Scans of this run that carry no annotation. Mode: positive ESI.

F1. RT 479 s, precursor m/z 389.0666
mass | Relative intensity
389.065 | 0.06
371.055 | 0.17
329.008 | 0.02
195.037 | 1.00
152.990 | 0.03
134.979 | 0.06
116.969 | 0.35

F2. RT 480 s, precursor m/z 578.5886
mass | Relative intensity
578.583 | 1.00
576.756 | 0.03
560.578 | 0.79
312.327 | 0.31
284.296 | 0.15
266.285 | 0.70

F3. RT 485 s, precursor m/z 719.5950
mass | Relative intensity
719.587 | 1.00
717.351 | 0.01
702.537 | 0.01
659.493 | 0.15
591.542 | 0.01
578.528 | 0.01
551.514 | 0.01
497.445 | 0.01
491.366 | 0.01
463.340 | 0.01
437.303 | 0.02
377.238 | 0.01
375.222 | 0.02
339.293 | 0.02
327.290 | 0.02
321.210 | 0.06
319.195 | 0.07
59.064 | 0.16

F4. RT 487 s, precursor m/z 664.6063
mass | Relative intensity
647.563 | 0.22
629.551 | 1.00
608.395 | 0.02
367.321 | 0.32
365.305 | 0.11
363.291 | 0.02
341.306 | 0.03
339.290 | 0.14
337.275 | 0.29

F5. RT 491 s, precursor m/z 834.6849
mass | Relative intensity
834.674 | 1.00
817.665 | 0.07
799.671 | 0.13
693.620 | 0.03
603.527 | 0.02
577.519 | 0.18
573.488 | 0.01
561.416 | 0.28
537.450 | 0.01
535.399 | 0.21
534.388 | 0.01
533.385 | 0.02
519.439 | 0.01
493.389 | 0.02
474.372 | 0.07
467.374 | 0.02
361.275 | 0.08
223.134 | 0.02

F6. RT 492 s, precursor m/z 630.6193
mass | Relative intensity
630.613 | 1.00
612.608 | 0.58
525.479 | 0.54
524.478 | 0.13
497.448 | 0.29
496.445 | 0.12
441.386 | 0.13
440.382 | 0.09
413.353 | 0.20
412.350 | 0.18
385.322 | 0.37
384.320 | 0.38
383.316 | 0.17
357.291 | 0.39
356.288 | 0.48
355.285 | 0.23
266.285 | 0.38
264.270 | 0.09

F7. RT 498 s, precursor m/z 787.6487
mass | Relative intensity
787.646 | 1.00
769.638 | 0.01
615.499 | 0.12
589.483 | 0.03
587.468 | 0.11
577.520 | 0.01
561.450 | 0.04
559.435 | 0.10
533.420 | 0.06
531.404 | 0.07
505.390 | 0.11
495.440 | 0.02
493.426 | 0.18
351.254 | 0.01
277.217 | 0.11
275.201 | 0.01
184.073 | 0.07
179.143 | 0.01

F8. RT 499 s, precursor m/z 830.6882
mass | Relative intensity
813.663 | 0.75
812.710 | 0.06
795.650 | 0.08
615.499 | 0.09
613.484 | 0.44
587.468 | 0.10
585.453 | 0.06
575.505 | 0.09
557.419 | 0.08
545.458 | 0.09
535.435 | 0.11
533.421 | 0.35
531.406 | 0.08
519.441 | 0.30
517.426 | 0.14
277.217 | 0.06
185.077 | 0.15
184.074 | 1.00

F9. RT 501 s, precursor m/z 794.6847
mass | Relative intensity
794.675 | 1.00
777.656 | 0.04
759.651 | 0.14
605.540 | 0.06
604.538 | 0.02
591.530 | 0.02
577.518 | 0.21
577.482 | 0.03
549.488 | 0.03
521.456 | 0.05
521.382 | 0.16
507.441 | 0.03
503.409 | 0.10
495.380 | 0.23
494.392 | 0.10
493.388 | 0.04
481.424 | 0.03
477.394 | 0.03

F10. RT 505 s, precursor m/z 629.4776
mass | Relative intensity
629.478 | 1.00
627.482 | 0.01
611.466 | 0.01
594.555 | 0.12
524.475 | 0.02
384.321 | 0.01
383.318 | 0.01
356.289 | 0.02
355.284 | 0.01
342.308 | 0.03
341.307 | 0.03
328.294 | 0.03
327.290 | 0.03
293.212 | 0.19
291.197 | 0.02
275.202 | 0.02
264.269 | 0.01
236.238 | 0.01

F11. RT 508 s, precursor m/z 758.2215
mass | Relative intensity
758.223 | 1.00
755.816 | 0.02
741.199 | 0.02
740.654 | 0.01
503.109 | 0.32
429.090 | 0.23
415.038 | 0.14
355.071 | 0.15
341.019 | 0.19
326.967 | 0.04
299.062 | 0.02
295.104 | 0.02
281.053 | 0.40
267.001 | 0.02
221.085 | 0.09
207.033 | 0.04
184.074 | 0.03
147.067 | 0.05

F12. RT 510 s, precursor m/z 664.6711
mass | Relative intensity
664.672 | 1.00
662.576 | 0.01
647.539 | 0.01
646.644 | 0.11
646.559 | 0.01
629.540 | 0.05
628.635 | 0.01
608.391 | 0.03
606.620 | 0.04
588.608 | 0.02
552.332 | 0.02
496.273 | 0.03
495.266 | 0.01
440.212 | 0.01
280.294 | 0.02
279.289 | 0.02
278.286 | 0.02
59.065 | 0.26

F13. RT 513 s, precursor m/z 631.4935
mass | Relative intensity
631.494 | 1.00
629.493 | 0.01
613.612 | 0.07
613.482 | 0.01
601.612 | 0.02
369.393 | 0.01
368.390 | 0.01
294.215 | 0.01
293.212 | 0.24
281.267 | 0.03
280.265 | 0.03
275.202 | 0.02
265.255 | 0.01
263.257 | 0.15
262.253 | 0.20
251.258 | 0.01
250.254 | 0.02
135.118 | 0.01

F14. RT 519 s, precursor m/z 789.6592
mass | Relative intensity
789.661 | 1.00
787.164 | 0.01
665.538 | 0.01
617.515 | 0.03
589.485 | 0.42
561.453 | 0.41
533.421 | 0.39
507.405 | 0.01
505.389 | 0.03
495.443 | 0.42
351.253 | 0.01
295.227 | 0.01
277.218 | 0.31
259.208 | 0.01
231.210 | 0.01
184.074 | 0.01
179.143 | 0.01
151.113 | 0.02

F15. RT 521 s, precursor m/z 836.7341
mass | Relative intensity
836.728 | 0.72
819.705 | 0.29
801.697 | 1.00
783.686 | 0.10
619.523 | 0.09
601.520 | 0.37
591.493 | 0.08
575.504 | 0.19
573.488 | 0.57
563.461 | 0.06
549.487 | 0.16
547.473 | 0.80
545.457 | 0.28
537.446 | 0.05
523.464 | 0.07
522.460 | 0.06
521.457 | 0.79
519.441 | 0.41

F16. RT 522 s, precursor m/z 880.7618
mass | Relative intensity
880.755 | 1.00
862.748 | 0.02
845.724 | 0.34
827.713 | 0.08
721.599 | 0.19
617.514 | 0.05
607.493 | 0.03
589.484 | 0.65
571.473 | 0.02
561.453 | 0.07
551.504 | 0.47
507.405 | 0.10
505.391 | 0.02
467.374 | 0.12
313.275 | 0.02
277.217 | 0.08
259.206 | 0.02
184.073 | 0.02

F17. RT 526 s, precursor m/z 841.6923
mass | Relative intensity
841.690 | 1.00
839.021 | 0.01
823.683 | 0.01
717.570 | 0.01
615.497 | 0.07
613.483 | 0.42
587.467 | 0.15
585.450 | 0.04
561.452 | 0.29
559.436 | 0.14
549.488 | 0.07
547.472 | 0.35
351.255 | 0.01
277.217 | 0.17
275.201 | 0.02
219.174 | 0.02
179.143 | 0.02
151.112 | 0.01

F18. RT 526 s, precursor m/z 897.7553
mass | Relative intensity
897.753 | 1.00
880.712 | 0.02
879.743 | 0.15
797.666 | 0.01
783.647 | 0.04
773.629 | 0.04
641.513 | 0.02
617.513 | 0.05
615.498 | 0.49
613.482 | 0.09
603.534 | 0.22
601.517 | 0.01
599.500 | 0.01
597.487 | 0.01
491.373 | 0.01
339.291 | 0.01
277.216 | 0.05

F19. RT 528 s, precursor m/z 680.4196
mass | Relative intensity
663.574 | 0.15
663.455 | 0.94
662.658 | 0.37
645.580 | 0.36
607.392 | 0.39
575.504 | 1.00
551.327 | 0.13
547.468 | 0.13
495.274 | 0.23
491.421 | 0.17
465.395 | 0.09
463.376 | 0.18
409.334 | 0.09
407.318 | 0.96
383.319 | 0.71
381.300 | 0.14
337.279 | 0.12
263.238 | 0.15

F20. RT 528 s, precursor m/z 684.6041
mass | Relative intensity
684.605 | 1.00
579.527 | 0.75
578.523 | 0.18
577.520 | 0.04
551.495 | 0.06
523.469 | 0.03
497.448 | 0.04
495.436 | 0.04
467.405 | 0.05
439.374 | 0.08
438.368 | 0.04
411.340 | 0.42
410.336 | 0.47
409.332 | 0.19
385.323 | 0.24
384.320 | 0.31
383.316 | 0.14
355.285 | 0.06

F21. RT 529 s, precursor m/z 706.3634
mass | Relative intensity
689.712 | 0.04
689.573 | 0.08
601.523 | 0.21
580.362 | 0.08
523.474 | 1.00
521.462 | 0.04
520.508 | 0.05
517.425 | 0.04
489.394 | 0.11
467.411 | 0.18
461.362 | 0.11
439.389 | 0.05
433.331 | 0.22
426.379 | 0.04
411.350 | 0.08
409.331 | 0.20
407.316 | 0.22
184.075 | 0.06

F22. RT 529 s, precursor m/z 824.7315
mass | Relative intensity
807.703 | 0.51
789.694 | 0.66
577.523 | 0.22
563.504 | 0.32
561.487 | 0.66
551.498 | 0.25
551.430 | 0.39
549.488 | 0.32
547.473 | 0.65
537.488 | 0.71
535.472 | 1.00
533.456 | 0.69
525.419 | 0.23
523.473 | 0.77
521.458 | 0.37
509.457 | 1.00
507.442 | 0.35
495.441 | 0.21

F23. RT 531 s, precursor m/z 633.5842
mass | Relative intensity
631.629 | 0.04
615.628 | 0.41
615.497 | 0.03
603.629 | 0.09
369.393 | 0.04
368.390 | 0.03
295.218 | 0.03
294.215 | 0.06
293.212 | 0.08
283.284 | 0.13
282.280 | 0.17
265.273 | 0.77
264.270 | 1.00
253.273 | 0.07
252.270 | 0.10

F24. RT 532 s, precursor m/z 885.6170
mass | Relative intensity
868.713 | 1.00
867.710 | 0.09
629.474 | 0.14
614.486 | 0.25
613.482 | 0.11
612.471 | 0.20
611.467 | 0.09
603.478 | 0.09
600.506 | 0.08
590.487 | 0.09
588.471 | 0.31
587.467 | 0.18
586.456 | 0.11
576.507 | 0.19
575.504 | 0.13
574.493 | 0.21
573.488 | 0.13
195.037 | 0.13

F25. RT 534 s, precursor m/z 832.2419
mass | Relative intensity
832.240 | 1.00
815.677 | 0.03
815.216 | 0.02
577.126 | 0.04
503.108 | 0.08
489.055 | 0.02
429.089 | 0.09
415.037 | 0.06
400.986 | 0.02
355.071 | 0.43
341.019 | 0.07
326.966 | 0.01
295.104 | 0.02
281.052 | 0.16
266.999 | 0.03
221.085 | 0.09
207.032 | 0.02
147.066 | 0.02

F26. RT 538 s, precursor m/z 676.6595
mass | Relative intensity
676.660 | 0.48
674.558 | 0.02
658.648 | 1.00
658.500 | 0.02
656.547 | 0.02
640.639 | 0.10
628.635 | 0.02
617.179 | 0.38
616.179 | 0.33
558.159 | 0.02
396.422 | 0.02
280.264 | 0.07
264.268 | 0.03
262.253 | 0.38
250.251 | 0.04

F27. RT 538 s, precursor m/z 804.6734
mass | Relative intensity
787.642 | 0.19
786.704 | 0.12
603.533 | 0.13
601.519 | 0.22
577.516 | 0.13
576.504 | 0.14
575.503 | 1.00
573.486 | 0.15
550.491 | 0.21
549.487 | 0.28
548.474 | 0.20
547.472 | 0.21
524.475 | 0.13
523.473 | 0.07
522.459 | 0.15
521.456 | 0.30
495.440 | 0.21
493.424 | 0.33

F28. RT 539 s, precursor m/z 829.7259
mass | Relative intensity
829.723 | 1.00
827.091 | 0.01
811.716 | 0.09
605.550 | 0.01
601.519 | 0.11
577.517 | 0.02
575.503 | 0.04
573.486 | 0.14
565.424 | 0.01
549.487 | 0.03
547.469 | 0.03
547.438 | 0.02
545.491 | 0.02
545.421 | 0.02
527.481 | 0.02
517.461 | 0.02
499.449 | 0.02
313.274 | 0.01

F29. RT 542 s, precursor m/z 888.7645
mass | Relative intensity
888.760 | 0.88
871.732 | 0.36
870.730 | 0.09
853.728 | 1.00
617.510 | 0.16
615.497 | 0.41
614.487 | 0.10
603.529 | 0.13
601.519 | 0.74
597.488 | 0.16
591.497 | 0.67
590.487 | 0.13
589.482 | 0.68
588.472 | 0.09
577.514 | 0.16
575.503 | 0.54
573.489 | 0.22
571.472 | 0.15

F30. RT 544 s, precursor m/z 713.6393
mass | Relative intensity
713.639 | 1.00
552.497 | 0.12
524.467 | 0.49
523.464 | 0.42
522.461 | 0.19
496.436 | 0.50
495.433 | 0.51
494.430 | 0.24
469.417 | 0.14
468.407 | 0.26
467.403 | 0.29
466.399 | 0.13
441.385 | 0.14
440.377 | 0.18
439.372 | 0.19
414.357 | 0.14
413.354 | 0.24
412.351 | 0.18

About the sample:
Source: Homo sapiens
Study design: Lipidomics of subcutaneous white adipose tissue biopsies from patients carrying different hormone-sensitive lipase (HSL) variants. The design compares wild type, heterozygous and knockout HSL carriers.
Method: QTOF positive mode
Material: white subcutaneous adipose tissue
Study: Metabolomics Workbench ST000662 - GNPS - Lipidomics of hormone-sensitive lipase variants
